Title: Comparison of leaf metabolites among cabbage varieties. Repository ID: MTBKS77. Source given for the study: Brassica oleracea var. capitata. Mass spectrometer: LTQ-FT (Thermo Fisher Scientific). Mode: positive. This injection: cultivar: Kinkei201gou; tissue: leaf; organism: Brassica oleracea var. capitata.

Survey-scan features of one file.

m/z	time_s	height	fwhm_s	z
142.097	1760	1.1e4	36	-
199.029	1760	1.1e4	29	-
1133.740	1760	1.1e4	48	-
1123.718	1760	1.0e4	73	-
359.755	1762	1.4e4	17	-
693.448	1762	9.3e3	27	-
381.035	1764	3.1e4	24	-
818.396	1764	7.9e3	73	-
315.093	1764	7.7e3	24	-
269.812	1766	1.0e4	13	-
469.353	1768	5.6e4	24	-
469.361	1768	8.6e3	27	-
811.439	1768	8.0e3	17	-
834.407	1770	1.2e4	34	-
640.286	1770	1.0e4	21	-
819.414	1770	9.4e3	19	-
539.633	1770	8.8e3	18	-
540.928	1770	7.7e3	17	-
540.604	1773	8.9e3	13	-
241.074	1776	1.3e4	51	-
810.953	1776	1.0e4	62	-
541.281	1782	2.8e4	58	-
1133.743	1782	1.3e4	24	-
199.029	1782	9.0e3	9	-
1101.764	1782	7.6e3	20	-
381.035	1784	3.6e4	15	1
382.029	1784	2.8e4	27	-
308.000	1784	1.8e4	27	-
198.185	1784	9.0e3	9	-
608.267	1784	8.9e3	20	-
834.911	1784	8.7e3	19	-
551.351	1787	2.5e4	31	-
811.877	1787	8.6e3	107	-
224.185	1789	1.7e4	31	-
269.810	1789	1.1e4	27	-
199.029	1789	9.9e3	8	-
611.277	1789	8.6e3	15	-
468.237	1791	5.5e4	6	-
470.357	1791	2.6e4	40	-
267.236	1791	1.0e4	38	-
249.206	1793	2.0e4	36	-
843.454	1795	9.5e3	38	-
142.097	1795	9.4e3	64	-
1119.767	1795	7.6e3	55	-
309.997	1797	1.3e4	42	-
199.029	1797	1.2e4	32	-
612.289	1797	8.0e3	30	-
540.602	1797	7.9e3	13	-
223.517	1797	7.8e3	26	-
810.899	1800	4.3e4	103	-
391.284	1800	7.9e3	20	-
378.039	1802	5.4e4	324	1
382.029	1802	2.3e4	26	-
810.436	1802	1.8e4	86	-
539.632	1802	1.1e4	13	-
224.185	1804	1.3e4	22	-
239.212	1804	7.8e3	36	-
381.035	1806	3.0e4	30	-
539.623	1806	1.4e4	51	-
198.185	1806	9.1e3	26	-
563.279	1808	3.1e4	9	-
308.000	1808	1.8e4	57	-
657.265	1808	9.9e3	31	-
377.047	1808	8.9e3	42	-
1104.706	1810	9.7e3	57	-
811.919	1813	4.3e4	534	-
380.037	1813	1.9e4	28	-
1124.601	1815	8.5e3	26	-
469.347	1815	7.7e3	40	-
376.042	1817	4.6e4	76	-
249.206	1817	1.4e4	10	-
1133.740	1817	1.0e4	15	-
377.032	1819	1.8e4	362	-
309.997	1819	1.8e4	21	-
818.897	1819	8.1e3	51	-
819.415	1819	7.9e3	13	-
551.853	1821	2.3e4	94	-
241.074	1821	1.4e4	66	-
540.604	1821	1.3e4	30	-
1101.735	1821	1.0e4	24	-
269.813	1823	1.6e4	66	-
224.185	1826	1.8e4	24	-
199.029	1829	1.4e4	13	-
551.351	1831	3.5e4	19	-
198.185	1831	1.1e4	19	-
381.035	1833	3.3e4	17	-
539.621	1835	1.6e4	13	-
359.750	1835	1.3e4	115	-
726.376	1835	7.7e3	18	-
539.604	1837	1.2e4	13	-
309.997	1844	1.3e4	25	-
545.943	1844	9.4e3	16	-
693.448	1844	9.3e3	9	-
435.154	1848	3.0e4	11	-
359.743	1848	1.1e4	53	-
609.269	1850	5.3e4	710	1
541.281	1850	2.6e4	29	-
539.614	1850	1.6e4	75	1
1104.703	1850	9.6e3	46	-
470.356	1853	3.3e4	61	-
